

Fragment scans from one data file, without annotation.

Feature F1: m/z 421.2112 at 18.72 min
mz|I(rel)
421.211|100

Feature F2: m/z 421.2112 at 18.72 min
mz|I(rel)
147.092|6
184.106|12
193.081|6
205.103|4
216.076|4
220.079|7
228.091|5
248.124|15
267.126|8
280.122|6
303.147|7
304.089|4
333.138|5
334.198|5
335.176|13
343.112|9
363.168|100
364.172|19
365.162|4
365.331|4

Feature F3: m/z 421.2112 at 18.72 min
mz|I(rel)
110.055|24
143.071|62
154.057|20
158.088|7
160.076|25
167.067|6
168.138|10
185.073|8
188.139|8
192.074|5
198.075|5
202.081|23
206.100|19
207.015|12
211.093|9
219.098|13
227.075|27
233.061|22
237.107|26
247.137|10
252.092|27
277.113|8
280.135|42
304.147|15
307.134|10
329.170|9
335.170|57
363.168|100
364.168|53
365.139|6
367.229|5
380.198|6
391.172|13
394.154|8
403.187|13
417.210|10

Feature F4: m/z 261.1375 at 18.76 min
mz|I(rel)
261.137|100

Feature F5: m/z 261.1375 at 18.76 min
mz|I(rel)
171.095|6
192.075|6
205.071|4
226.009|4
231.088|11
232.099|79
233.100|45
234.923|4
236.073|3
245.095|6
248.100|9
261.136|100

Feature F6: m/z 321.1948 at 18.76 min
mz|I(rel)
321.195|100

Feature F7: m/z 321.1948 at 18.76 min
mz|I(rel)
109.091|23
110.095|22
122.100|27
123.105|40
124.113|47
130.061|33
132.045|26
136.108|24
144.081|33
145.088|25
156.076|47
158.096|100
160.075|47
170.091|51
182.092|58
194.091|54
207.099|38
208.108|31
215.145|26
220.137|22
222.125|24
223.128|45
224.131|36
234.127|48
237.148|43
244.120|22
249.143|30
258.120|28
260.136|28
263.152|46
287.168|30
291.098|31
293.182|25
293.682|36
294.165|23
321.190|51

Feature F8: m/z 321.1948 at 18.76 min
mz|I(rel)
109.061|32
111.075|21
118.061|19
132.074|15
154.057|26
158.090|22
167.070|29
168.081|34
169.086|12
170.095|18
181.089|65
181.125|15
182.093|48
183.098|72
194.096|60
197.101|47
198.102|15
198.131|13
207.094|12
209.100|26
212.122|34
213.136|14
218.112|43
220.102|52
222.130|45
224.139|29
234.108|16
235.110|21
236.139|100
249.068|23
249.126|25
251.150|27
279.172|14
284.205|14
290.157|18
303.185|20

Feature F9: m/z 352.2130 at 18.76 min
mz|I(rel)
352.213|100

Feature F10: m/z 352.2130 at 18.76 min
mz|I(rel)
106.066|12
108.082|9
110.096|18
111.099|8
120.078|14
122.056|9
122.095|9
131.072|9
136.074|9
143.067|8
146.058|14
148.078|11
154.082|9
160.073|10
172.113|11
176.106|23
180.099|10
182.097|10
196.110|11
208.114|10
229.112|7
234.086|9
239.146|9
242.126|12
255.148|8
265.166|8
273.155|8
275.162|17
281.168|12
287.162|11
295.164|8
299.752|8
301.681|11
309.129|10
317.200|8
352.213|100

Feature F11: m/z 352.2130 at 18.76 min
mz|I(rel)
120.078|15
122.094|9
123.098|16
129.066|10
135.106|8
154.150|11
163.077|25
170.063|10
170.100|16
182.081|19
184.112|8
195.092|19
196.106|14
211.121|11
216.103|17
219.140|31
223.098|8
235.132|17
237.126|8
239.161|17
240.145|8
248.125|8
262.153|9
262.206|9
274.161|9
279.176|9
281.163|8
292.164|11
294.683|10
295.684|7
308.207|13
308.688|7
316.201|17
325.193|20
338.678|11
352.214|100

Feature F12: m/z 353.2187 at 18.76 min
mz|I(rel)
108.075|15
121.028|13
121.088|39
126.133|8
136.106|16
144.076|38
156.076|9
157.081|6
158.097|21
166.095|5
171.058|21
182.120|8
185.115|18
187.934|5
188.071|13
195.098|5
198.122|9
208.102|11
211.120|50
212.124|8
222.127|12
230.108|8
239.150|60
247.123|7
248.141|12
252.173|11
255.069|14
264.162|6
267.098|18
293.112|6
327.110|100
328.123|10
328.354|7
334.155|18
343.714|16
353.220|77

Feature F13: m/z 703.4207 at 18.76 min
mz|I(rel)
703.421|100

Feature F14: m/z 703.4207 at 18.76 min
mz|I(rel)
105.069|65
112.111|27
122.102|42
124.114|27
136.113|44
147.103|34
148.120|25
159.105|46
210.127|35
222.121|25
250.148|37
277.167|32
278.167|37
279.177|33
331.181|49
332.173|36
333.194|77
334.195|49
335.220|38
349.192|50
351.208|100
352.208|48
365.226|67
366.223|34
378.220|36
477.261|36
571.360|29
586.339|36
597.351|31
607.343|25
616.390|38
651.367|49
657.414|29
659.414|34
701.396|65
703.421|57

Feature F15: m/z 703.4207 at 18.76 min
mz|I(rel)
109.087|22
119.069|45
122.094|57
133.086|56
135.095|49
136.108|67
180.076|31
214.084|35
220.104|47
222.121|21
232.126|27
234.141|56
266.164|30
311.209|49
330.208|30
333.188|92
351.213|100
365.217|84
368.239|27
434.245|39
451.294|18
503.294|29
542.315|17
566.270|22
589.303|30
589.345|19
597.372|51
599.346|51
606.294|36
610.387|55
625.364|35
651.375|30
669.380|50
670.379|18
670.989|22
701.374|74

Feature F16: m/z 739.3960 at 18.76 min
mz|I(rel)
739.397|100

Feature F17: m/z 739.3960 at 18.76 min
mz|I(rel)
110.089|18
122.087|36
125.109|13
134.095|32
146.094|15
185.104|16
210.070|18
277.165|28
278.177|11
322.193|21
333.195|48
351.204|40
352.204|17
365.214|19
426.220|20
443.251|14
457.273|15
500.298|23
515.315|23
541.287|29
587.307|12
599.365|13
625.381|21
630.394|15
651.364|40
652.367|13
653.377|19
657.417|20
669.368|47
683.393|47
701.392|35
702.401|20
703.418|100
703.903|13
704.415|30
705.417|41

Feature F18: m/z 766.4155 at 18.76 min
mz|I(rel)
766.415|100

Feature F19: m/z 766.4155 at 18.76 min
mz|I(rel)
122.092|38
124.108|64
136.120|17
224.119|31
248.138|18
249.143|12
252.153|14
277.171|15
311.215|13
333.204|14
334.153|19
347.088|18
351.215|46
353.198|20
421.242|15
492.139|14
543.324|14
577.383|22
597.370|17
615.358|43
636.320|18
641.420|12
652.379|13
654.383|33
655.377|13
662.845|23
670.406|19
683.392|28
685.432|40
687.345|16
688.404|14
701.409|56
702.376|38
703.422|100
704.420|45
705.424|28

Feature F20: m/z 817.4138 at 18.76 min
mz|I(rel)
817.414|100

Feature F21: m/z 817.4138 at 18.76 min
mz|I(rel)
108.091|6
122.091|9
125.109|6
132.079|11
146.094|16
251.154|10
331.182|15
333.194|18
352.191|6
365.213|21
378.226|8
572.361|8
581.383|7
590.343|7
591.322|7
627.328|7
630.375|6
635.377|10
635.904|5
651.363|21
652.366|20
652.537|6
653.379|21
657.441|7
659.415|12
669.369|38
671.384|9
676.411|5
683.381|14
684.412|6
686.412|6
701.408|22
702.384|18
703.416|100
704.423|57
705.411|12

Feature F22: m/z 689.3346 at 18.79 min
mz|I(rel)
109.088|33
110.086|18
118.062|17
122.090|100
124.112|59
144.077|24
156.079|14
172.098|11
183.062|18
184.092|16
185.064|20
217.100|12
221.142|20
222.124|42
238.068|11
243.085|29
249.099|11
263.154|25
264.149|17
290.137|28
318.129|68
319.135|19
322.172|14
335.139|17
337.139|25
372.148|16
379.228|37
394.205|11
461.480|25
462.233|18
491.261|14
511.884|22
516.915|12
519.209|18
579.234|11
632.360|11

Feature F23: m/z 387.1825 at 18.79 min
mz|I(rel)
387.182|100

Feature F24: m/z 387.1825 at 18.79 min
mz|I(rel)
104.054|18
107.103|10
115.053|5
121.091|6
124.107|35
133.055|10
149.052|14
156.078|34
158.090|6
172.089|8
180.073|9
183.107|8
192.048|13
205.065|8
222.108|13
229.089|5
230.062|7
237.134|33
238.043|7
238.149|8
245.079|35
246.083|20
247.075|54
250.055|17
256.990|6
271.088|6
273.116|31
274.113|14
275.116|34
275.160|9
276.112|10
283.103|9
284.138|13
286.101|9
315.125|8
387.179|100

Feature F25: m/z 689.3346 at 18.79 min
mz|I(rel)
689.334|100

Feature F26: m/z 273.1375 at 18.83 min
mz|I(rel)
271.125|5
273.137|100

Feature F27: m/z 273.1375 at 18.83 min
mz|I(rel)
173.078|6
200.947|7
243.090|55
244.095|13
244.270|4
245.040|8
258.114|100
259.116|25
273.141|11

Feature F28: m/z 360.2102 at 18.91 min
mz|I(rel)
358.203|4
360.210|100

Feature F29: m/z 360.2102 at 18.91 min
mz|I(rel)
109.090|29
111.042|23
124.109|100
125.113|17
134.101|9
136.109|24
140.048|17
171.102|10
185.105|7
189.102|12
194.092|19
194.858|10
198.087|15
205.076|19
207.086|15
209.074|18
218.093|12
225.137|11
241.112|6
249.253|11
258.139|19
265.168|17
267.148|7
274.152|10
277.159|8
301.177|11
307.181|18
308.184|10
314.158|8
321.073|31
337.152|9
342.191|30
343.193|20
343.229|9
349.129|13
351.185|28

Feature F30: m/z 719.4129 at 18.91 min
mz|I(rel)
719.414|100
